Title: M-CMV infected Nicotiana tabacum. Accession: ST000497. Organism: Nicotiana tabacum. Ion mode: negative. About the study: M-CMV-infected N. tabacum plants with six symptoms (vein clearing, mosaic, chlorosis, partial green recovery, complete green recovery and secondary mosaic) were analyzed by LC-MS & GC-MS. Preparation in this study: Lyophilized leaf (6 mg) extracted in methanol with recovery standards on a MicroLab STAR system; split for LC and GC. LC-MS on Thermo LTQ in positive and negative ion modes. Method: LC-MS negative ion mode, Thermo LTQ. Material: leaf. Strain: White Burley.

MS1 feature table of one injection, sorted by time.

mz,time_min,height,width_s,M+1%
206.1,0.80,1.3e3,4,-
457.0,0.80,8.0e2,3,-
293.6,0.80,7.5e2,4,-
204.1,0.81,5.4e3,3,-
156.3,0.81,1.8e3,5,-
523.2,0.81,9.6e2,4,-
522.2,0.81,7.1e2,3,-
301.4,0.81,7.8e2,4,-
404.1,0.82,3.9e3,2,-
478.9,0.82,2.0e3,2,-
425.0,0.82,1.6e3,2,-
496.7,0.82,8.0e2,2,-
363.1,0.83,6.1e3,2,-
113.0,0.83,4.8e3,3,-
423.0,0.83,4.7e3,4,23
440.7,0.83,3.6e3,3,-
418.9,0.83,1.6e3,2,41
496.2,0.84,8.5e2,2,-
378.0,0.84,6.6e2,4,-
391.0,0.85,2.5e3,2,-
251.7,0.85,1.1e3,7,-
302.6,0.85,8.9e2,4,-
359.9,0.85,8.3e2,4,-
322.5,0.85,1.5e3,2,-
308.1,0.85,7.6e2,6,-
306.1,0.86,8.1e2,6,-
390.0,0.86,7.6e2,3,-
348.9,0.88,1.1e3,2,-
309.1,0.89,2.5e3,3,-
310.4,0.89,1.9e3,12,-
303.1,0.89,1.3e3,3,-
260.0,0.90,5.3e3,3,-
295.1,0.90,9.4e2,5,-
264.9,0.91,5.7e3,2,-
215.0,0.93,2.5e3,3,-
297.1,0.93,1.3e3,4,-
200.2,0.93,1.2e3,14,-
307.1,0.94,8.3e2,3,-
359.1,0.94,8.1e2,7,-
276.3,0.94,7.1e2,7,-
